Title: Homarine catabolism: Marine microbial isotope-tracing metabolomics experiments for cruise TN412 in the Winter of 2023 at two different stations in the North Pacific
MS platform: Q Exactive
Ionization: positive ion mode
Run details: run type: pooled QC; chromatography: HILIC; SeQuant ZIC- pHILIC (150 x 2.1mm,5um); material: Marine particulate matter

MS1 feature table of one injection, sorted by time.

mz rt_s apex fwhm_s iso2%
176.093 1279 4.7e4 209 -
62.061 1281 2.1e5 41 -
75.056 1281 1.9e5 11 -
186.953 1281 4.6e4 165 -
194.998 1281 2.9e4 40 -
105.045 1284 3.0e4 53 -
178.986 1285 6.6e4 174 -
123.067 1285 4.6e4 343 -
228.196 1287 1.1e5 451 -
207.018 1287 3.8e4 33 -
124.087 1289 1.1e5 7 -
208.935 1289 4.5e4 161 -
158.986 1289 2.3e4 50 -
142.006 1291 4.0e4 18 -
142.006 1292 3.4e4 16 -
60.045 1296 1.9e5 147 -
168.946 1300 1.9e5 4 -
87.092 1300 1.5e5 4 -
234.918 1300 9.0e4 4 -
164.921 1300 7.8e4 4 -
142.939 1300 6.7e4 4 -
117.066 1300 5.5e4 4 -
91.051 1300 5.4e4 4 -
64.017 1300 5.4e4 4 -
76.076 1300 5.3e4 7 -
114.066 1300 4.6e4 4 -
85.077 1300 4.2e4 6 -
101.071 1300 4.1e4 4 -
69.045 1300 4.0e4 10 -
103.087 1300 3.5e4 5 -
102.067 1300 3.2e4 5 -
126.066 1300 3.1e4 5 -
141.114 1300 2.6e4 5 -
128.082 1300 2.5e4 7 -
142.006 1306 3.5e4 9 -
199.054 1306 2.4e4 6 -
70.041 1306 2.4e4 13 -
72.081 1307 1.5e5 110 -
112.062 1307 1.4e5 8 -
123.056 1307 5.1e4 18 -
137.057 1307 2.5e4 8 -
80.050 1308 6.8e4 172 -
96.045 1308 6.1e4 19 -
159.022 1308 5.1e4 8 -
96.056 1308 4.2e4 13 -
120.056 1308 3.0e4 11 -
74.061 1309 1.2e5 422 -
124.087 1309 9.5e4 94 -
110.072 1309 4.1e4 160 -
137.082 1309 3.5e4 92 -
85.051 1309 3.1e4 10 -
97.040 1310 5.1e4 13 -
141.983 1310 3.5e4 113 -
142.006 1311 4.5e4 6 -
77.039 1313 8.8e4 28 -
166.966 1313 2.5e4 29 -
213.077 1313 2.4e4 16 -
142.006 1314 4.9e4 5 -
80.050 1315 5.3e4 14 -
142.061 1319 5.4e4 358 -
142.006 1322 4.5e4 14 -
119.069 1323 2.0e5 215 -
115.964 1323 4.5e4 135 -
121.966 1325 2.4e4 25 -
297.049 1329 2.3e4 65 -
119.069 1331 1.8e5 8 -
74.061 1339 1.1e5 6 -
142.006 1339 4.6e4 9 -
102.092 1340 1.8e5 36 -
60.045 1342 2.1e5 59 -
338.895 1349 3.3e4 35 -
83.061 1352 2.2e5 10 -
142.006 1352 5.2e4 8 -
98.072 1354 2.2e5 13 -
87.092 1364 4.9e4 9 -
234.918 1364 4.3e4 6 -
83.061 1365 2.4e5 23 -
75.056 1365 1.7e5 57 -
142.006 1365 4.9e4 17 -
136.022 1370 6.3e4 678 -
113.110 1375 2.4e4 32 -
181.939 1376 7.3e4 29 -
198.001 1378 2.1e5 361 -
185.941 1378 2.4e4 23 -
197.017 1379 1.6e5 272 -
74.061 1379 1.5e5 41 -
142.006 1379 5.7e4 7 -
122.007 1379 4.9e4 24 -
217.008 1379 3.1e4 12 -
338.907 1379 2.4e4 46 -
304.946 1380 4.3e4 53 -
182.966 1381 7.7e4 68 -
142.061 1381 4.6e4 6 -
183.939 1381 2.5e4 27 -
256.958 1382 8.6e4 61 -
80.050 1382 6.2e4 84 -
105.045 1382 4.7e4 71 -
216.954 1382 3.7e4 52 -
77.039 1383 9.9e4 55 -
178.956 1383 2.9e4 37 -
298.927 1383 2.4e4 25 -
260.944 1385 6.9e4 60 -
142.006 1385 6.8e4 13 -
366.896 1386 3.0e4 51 -
238.948 1387 4.1e4 49 -
156.003 1389 1.3e5 72 -
124.087 1389 4.9e4 27 -
313.950 1389 2.7e4 33 -
316.926 1389 2.5e4 53 -
263.961 1390 6.2e4 44 -
134.955 1390 6.0e4 34 -
152.965 1390 5.6e4 48 -
124.041 1390 4.3e4 37 -
237.982 1390 3.2e4 32 -
178.014 1390 3.1e4 44 -
201.030 1390 2.6e4 23 -
175.981 1391 1.2e5 49 -
179.990 1391 6.9e4 270 -
155.982 1391 2.8e4 26 -
138.976 1391 2.7e4 22 -
281.971 1391 2.4e4 42 -
219.971 1391 1.3e5 49 -
215.974 1391 1.2e5 55 -
130.933 1391 6.4e4 30 -
341.938 1391 2.6e4 44 -
260.998 1392 3.9e4 25 -
160.004 1392 2.6e4 35 -
174.947 1393 1.6e5 58 -
282.938 1393 2.6e4 25 -
96.958 1394 1.5e5 101 -
100.025 1394 9.3e4 84 -
170.925 1394 3.1e4 22 -
141.051 1395 1.0e5 61 -
203.994 1395 5.8e4 43 -
236.897 1395 3.2e4 40 -
171.959 1395 3.1e4 25 -
193.992 1395 2.5e4 52 -
161.050 1396 3.5e4 39 -
175.990 1396 2.4e4 43 -
198.962 1398 6.4e4 60 -
137.984 1398 6.2e4 54 -
142.006 1398 5.9e4 11 -
297.948 1398 2.7e4 43 -
304.937 1398 2.6e4 9 -
157.029 1399 3.1e4 10 -
322.905 1399 2.7e4 38 -
199.996 1400 4.8e4 48 -
235.960 1400 3.6e4 43 -
174.013 1400 3.4e4 45 -
74.061 1401 2.1e5 21 -
199.980 1401 3.2e4 52 -
354.994 1401 3.1e4 62 -
173.017 1401 2.5e4 30 -
274.919 1402 6.2e4 53 -
247.983 1402 5.1e4 45 -
195.983 1403 3.6e4 128 -
116.002 1404 9.3e4 79 -
278.941 1404 8.2e4 78 -
192.958 1404 6.5e4 44 -
142.006 1404 6.1e4 17 -
125.038 1404 5.5e4 53 -
410.885 1404 3.7e4 45 -
196.967 1405 8.6e4 130 -
156.987 1406 1.6e5 64 -
174.001 1406 1.2e5 88 -
282.925 1406 5.8e4 66 -
99.532 1406 2.9e4 18 -
199.990 1406 2.9e4 43 -
174.985 1406 2.9e4 36 -
127.075 1407 2.5e4 37 -
298.915 1411 3.4e4 52 -
338.920 1411 2.4e4 57 -
82.014 1412 7.2e4 82 -
95.040 1413 8.0e4 60 -
121.019 1413 2.7e4 71 -
85.077 1414 9.0e4 28 -
145.019 1414 3.2e4 80 -
76.040 1414 2.4e4 7 -
87.092 1415 9.4e4 4 -
115.076 1415 3.1e4 54 -
173.081 1417 3.0e4 57 -
262.939 1417 2.3e4 73 -
155.990 1418 4.9e4 67 -
233.967 1418 4.5e4 273 -
278.928 1420 8.0e4 129 -
118.006 1420 3.6e4 61 -
78.998 1420 3.4e4 42 -
134.064 1420 2.6e4 21 -
124.087 1421 5.6e4 17 -
80.050 1422 4.6e4 15 -
244.941 1422 4.1e4 60 -
78.014 1423 6.8e4 68 -
274.906 1423 3.3e4 51 -
233.122 1423 2.5e4 23 -
90.526 1423 2.5e4 40 -
121.027 1424 2.8e4 66 -
97.008 1425 1.7e5 53 -
240.919 1425 2.9e4 69 -
118.990 1426 3.5e4 72 -
300.910 1426 8.4e4 33 -
